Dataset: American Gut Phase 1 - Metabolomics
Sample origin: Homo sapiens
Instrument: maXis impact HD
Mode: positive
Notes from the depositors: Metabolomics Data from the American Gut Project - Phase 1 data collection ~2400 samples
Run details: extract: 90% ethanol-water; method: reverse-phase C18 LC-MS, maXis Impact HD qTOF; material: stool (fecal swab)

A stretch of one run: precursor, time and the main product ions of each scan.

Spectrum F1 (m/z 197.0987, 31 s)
picco 197.0991: 100
picco 181.0418: 36
picco 173.9859: 26
picco 172.9736: 17
picco 172.9460: 23
picco 157.9997: 21
picco 154.0576: 19
picco 142.0526: 25
picco 125.0232: 20
picco 96.0427: 88
picco 83.0494: 60

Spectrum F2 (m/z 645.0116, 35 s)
picco 645.0068: 89
picco 641.9944: 42
picco 640.4843: 44
picco 577.9686: 100
picco 570.0607: 51
picco 550.3355: 44
picco 543.0005: 61
picco 525.0571: 61
picco 508.5570: 53
picco 507.8165: 39
picco 480.4818: 60
picco 478.9693: 40
picco 445.7799: 47
picco 367.2180: 60
picco 345.8928: 35
picco 332.9542: 37
picco 317.0637: 51
picco 218.8281: 39

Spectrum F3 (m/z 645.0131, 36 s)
picco 645.0077: 88
picco 641.5120: 71
picco 615.6397: 48
picco 574.9152: 45
picco 543.9267: 41
picco 526.9719: 39
picco 520.9786: 59
picco 508.7997: 50
picco 506.8800: 71
picco 487.8953: 39
picco 461.1084: 45
picco 422.5134: 52
picco 402.2767: 100
picco 328.8802: 41
picco 319.9953: 45
picco 317.9970: 75
picco 247.9296: 50
picco 168.0036: 43

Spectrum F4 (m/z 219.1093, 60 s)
picco 219.1113: 100
picco 217.1076: 30
picco 209.0328: 28
picco 207.0515: 15
picco 202.1050: 37
picco 165.0410: 32
picco 161.1183: 25
picco 159.0352: 36
picco 147.0077: 19
picco 143.9956: 26

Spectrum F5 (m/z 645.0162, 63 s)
picco 645.0174: 100
picco 641.0439: 14
picco 632.7647: 15
picco 609.6827: 14
picco 576.9150: 21
picco 558.2221: 22
picco 548.0543: 19
picco 540.1484: 13
picco 495.1270: 33
picco 451.0234: 18
picco 419.3946: 19
picco 371.8760: 23
picco 357.8043: 17
picco 353.9713: 18
picco 344.9891: 16
picco 327.4052: 19
picco 210.9930: 22
picco 125.0261: 29

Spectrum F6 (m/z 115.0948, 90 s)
picco 115.0924: 100
picco 96.9397: 41
picco 90.9465: 52

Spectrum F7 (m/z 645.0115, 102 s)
picco 645.0201: 100
picco 642.0068: 40
picco 622.0233: 49
picco 600.9842: 38
picco 587.8193: 35
picco 514.4025: 35
picco 495.3124: 37
picco 473.9847: 49
picco 448.4020: 32
picco 424.8869: 43
picco 424.8531: 37
picco 403.0246: 40
picco 401.8411: 34
picco 398.8267: 32
picco 381.9854: 54
picco 381.9119: 37
picco 377.2472: 50
picco 303.9223: 50

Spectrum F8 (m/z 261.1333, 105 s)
picco 261.1295: 100
picco 189.0419: 7
picco 181.1261: 11
picco 170.0567: 6
picco 165.0796: 6
picco 130.0515: 5
picco 95.8874: 6
picco 94.0652: 8
picco 84.0467: 5

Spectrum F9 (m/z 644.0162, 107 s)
picco 644.0104: 100
picco 642.0231: 3
picco 641.4942: 14
picco 640.9987: 8
picco 624.5060: 4
picco 605.0660: 3
picco 603.0302: 4
picco 602.0289: 4
picco 600.8450: 3
picco 594.8409: 3
picco 581.5432: 4
picco 565.5453: 4
picco 541.4003: 5
picco 443.7814: 3
picco 385.1112: 5
picco 339.0431: 3
picco 220.0245: 3
picco 217.8247: 3

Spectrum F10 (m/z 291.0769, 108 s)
picco 291.0748: 88
picco 289.0876: 100
picco 273.0323: 9
picco 270.1486: 11
picco 265.0893: 9
picco 256.8861: 7
picco 254.9629: 9
picco 234.0733: 9
picco 218.0456: 7
picco 201.9770: 6
picco 196.0571: 12
picco 195.0516: 8
picco 177.9712: 12
picco 177.0413: 16
picco 155.0668: 8
picco 145.0156: 10
picco 133.0840: 8
picco 133.0203: 11

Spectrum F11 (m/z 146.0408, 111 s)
picco 146.0399: 100
picco 142.9022: 9
picco 142.0433: 9
picco 127.0777: 8
picco 126.0425: 38
picco 124.0240: 6
picco 122.0383: 11
picco 122.0231: 6
picco 114.9723: 14
picco 113.0346: 8
picco 104.0090: 9
picco 100.1093: 7
picco 89.0606: 8

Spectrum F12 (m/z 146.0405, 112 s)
picco 146.0432: 100
picco 141.0484: 7
picco 139.0573: 9
picco 135.0486: 8
picco 133.0340: 7
picco 132.9840: 5
picco 130.9983: 10
picco 126.0423: 41
picco 122.0422: 8
picco 113.0342: 22
picco 102.9663: 5
picco 100.0836: 8

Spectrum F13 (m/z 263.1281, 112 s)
picco 261.1287: 100
picco 259.0331: 7
picco 258.0286: 11
picco 245.1368: 9
picco 231.9656: 10
picco 214.0469: 9
picco 212.0245: 15
picco 194.9405: 8
picco 178.0759: 10
picco 107.0875: 14

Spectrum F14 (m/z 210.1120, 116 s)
picco 210.1103: 100
picco 173.1286: 6
picco 96.0441: 33

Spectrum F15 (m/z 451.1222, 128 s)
picco 451.1209: 100
picco 449.1294: 8
picco 445.7479: 14
picco 443.1507: 27
picco 422.0439: 7
picco 421.0989: 7
picco 389.4300: 9
picco 379.9756: 10
picco 359.2146: 10
picco 352.1794: 7
picco 292.0751: 7
picco 289.0854: 7
picco 274.0305: 8
picco 271.9139: 9
picco 171.1369: 7
picco 159.1215: 8
picco 140.0675: 8
picco 135.0113: 8

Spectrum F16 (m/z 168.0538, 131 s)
picco 168.0540: 100
picco 163.0245: 4
picco 148.0543: 9
picco 145.0123: 1
picco 143.9966: 2
picco 141.0469: 2
picco 140.0542: 2
picco 139.0526: 14
picco 135.0479: 4
picco 133.0344: 2
picco 126.0452: 5
picco 124.0226: 2
picco 122.0432: 2
picco 117.0414: 4
picco 104.0303: 3
picco 103.0375: 2
picco 84.9598: 5
picco 78.9051: 2

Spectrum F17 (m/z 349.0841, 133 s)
picco 349.0836: 100
picco 333.0438: 9
picco 315.0671: 8
picco 305.0532: 7
picco 296.1068: 9
picco 291.0742: 24
picco 279.9874: 8
picco 262.0124: 8
picco 247.0777: 7
picco 245.9393: 8
picco 222.0782: 7
picco 221.0477: 7
picco 193.9271: 9
picco 193.0362: 7
picco 179.0788: 10
picco 178.9982: 7
picco 166.9968: 8
picco 157.1303: 9

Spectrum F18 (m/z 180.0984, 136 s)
picco 180.1021: 100
picco 175.0302: 10
picco 170.9589: 7
picco 138.0789: 5
picco 129.9739: 7
picco 119.0491: 6

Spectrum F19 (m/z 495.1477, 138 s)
picco 495.1503: 100
picco 493.2003: 17
picco 493.1484: 8
picco 479.2185: 8
picco 479.0932: 9
picco 465.7166: 8
picco 465.2218: 8
picco 458.1661: 8
picco 452.1820: 8
picco 450.9131: 13
picco 397.0384: 9
picco 376.1955: 9
picco 366.0320: 9
picco 325.0810: 9
picco 293.1309: 9
picco 239.0707: 8
picco 227.0671: 11
picco 106.9214: 13

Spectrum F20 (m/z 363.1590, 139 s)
picco 363.1591: 100
picco 361.1711: 8
picco 361.1508: 7
picco 342.1735: 9
picco 337.2089: 6
picco 327.1255: 8
picco 324.0037: 7
picco 314.0160: 7
picco 305.1574: 7
picco 299.0900: 8
picco 286.1095: 6
picco 284.8618: 6
picco 275.1525: 8
picco 250.9386: 8
picco 233.1096: 6
picco 166.9429: 7
picco 142.1068: 7
picco 102.1225: 8

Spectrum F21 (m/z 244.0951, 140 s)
picco 244.0942: 100
picco 241.0501: 9
picco 211.0130: 6
picco 202.1077: 5
picco 200.1072: 8
picco 187.1300: 8
picco 131.0318: 11
picco 121.0699: 9
picco 112.9968: 7
picco 107.0498: 29
picco 103.0525: 7
picco 101.0630: 7
picco 96.0431: 28
picco 95.0480: 13

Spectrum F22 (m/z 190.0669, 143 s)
picco 190.0673: 100
picco 181.0318: 2
picco 168.0575: 7
picco 165.0243: 2
picco 163.0654: 2
picco 163.0273: 2
picco 161.0638: 35
picco 159.0461: 1
picco 152.0633: 2
picco 151.0116: 1
picco 148.0563: 6
picco 145.0170: 2
picco 144.0440: 2
picco 139.0526: 16
picco 137.0109: 1
picco 133.0167: 1
picco 132.9724: 1
picco 126.0444: 14

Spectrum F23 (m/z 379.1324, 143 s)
picco 379.1329: 21
picco 377.1405: 100
picco 321.1377: 1
picco 320.1377: 3
picco 319.1373: 15
picco 277.0970: 2
picco 261.1324: 2
picco 251.0802: 3
picco 233.0779: 1
picco 221.0714: 1
picco 207.0548: 2

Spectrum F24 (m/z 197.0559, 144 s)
picco 197.0557: 100
picco 169.0893: 3
picco 169.0493: 5
picco 168.0535: 32
picco 159.0477: 4
picco 155.0438: 13
picco 151.1072: 3
picco 148.0540: 5
picco 139.0733: 4
picco 139.0489: 7
picco 138.0923: 3
picco 125.0121: 3
picco 123.0772: 3
picco 115.9542: 3
picco 114.9656: 5

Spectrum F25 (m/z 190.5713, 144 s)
picco 181.9108: 14
picco 174.0222: 14
picco 168.0517: 55
picco 167.9937: 19
picco 163.0244: 14
picco 162.0660: 18
picco 161.0635: 79
picco 160.0506: 16
picco 160.0044: 17
picco 152.0564: 24
picco 148.0598: 19
picco 146.0427: 14
picco 145.0454: 20
picco 144.9682: 25
picco 144.0430: 29
picco 139.0502: 65
picco 126.0460: 100
picco 123.0229: 19

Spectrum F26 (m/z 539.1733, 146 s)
picco 539.1708: 100
picco 521.2243: 7
picco 506.9526: 7
picco 500.7804: 7
picco 499.8771: 7
picco 475.7423: 6
picco 431.8024: 8
picco 419.2265: 36
picco 415.2655: 7
picco 399.1249: 9
picco 396.1261: 7
picco 379.1392: 14
picco 372.9477: 7
picco 363.1680: 7
picco 313.2029: 7
picco 294.0685: 7
picco 274.9618: 8
picco 212.0451: 7

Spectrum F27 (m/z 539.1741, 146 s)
picco 539.1718: 100
picco 537.2513: 4
picco 537.1339: 3
picco 483.1391: 3
picco 481.3637: 3
picco 440.2412: 3
picco 438.2441: 3
picco 421.2362: 3
picco 420.2387: 3
picco 419.2215: 4
picco 359.2524: 3
picco 343.2372: 2
picco 341.1700: 2
picco 309.1229: 3
picco 284.8686: 2
picco 249.0415: 3
picco 223.1286: 4
picco 216.0737: 2

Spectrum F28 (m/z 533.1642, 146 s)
picco 533.1592: 30
picco 517.1260: 5
picco 513.0416: 6
picco 503.2004: 6
picco 493.0299: 6
picco 453.2005: 8
picco 438.2346: 17
picco 437.2309: 100
picco 432.2972: 6
picco 426.7375: 6
picco 415.0246: 7
picco 409.1748: 7
picco 370.1548: 6
picco 270.9616: 6
picco 261.0833: 6
picco 245.1217: 6
picco 158.0400: 8
picco 143.0704: 5

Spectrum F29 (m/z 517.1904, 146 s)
picco 515.2377: 8
picco 515.2077: 8
picco 512.1498: 9
picco 464.0157: 7
picco 438.2381: 45
picco 437.2310: 100
picco 339.2201: 7
picco 302.9621: 9
picco 284.9937: 8
picco 276.1512: 7
picco 276.1223: 8
picco 257.8959: 7
picco 250.9091: 8
picco 214.0126: 8
picco 210.9913: 9
picco 205.0891: 12
picco 163.0191: 12
picco 91.0558: 17

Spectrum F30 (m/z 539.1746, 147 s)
picco 539.1738: 100
picco 507.2470: 9
picco 496.4761: 8
picco 439.2408: 13
picco 437.2340: 16
picco 433.5024: 9
picco 420.1852: 14
picco 419.2173: 27
picco 406.1188: 13
picco 379.8225: 9
picco 366.9689: 13
picco 254.0970: 11
picco 246.8797: 8
picco 209.1009: 10
picco 202.0308: 8
picco 193.0395: 7
picco 145.0141: 9
picco 124.0813: 8
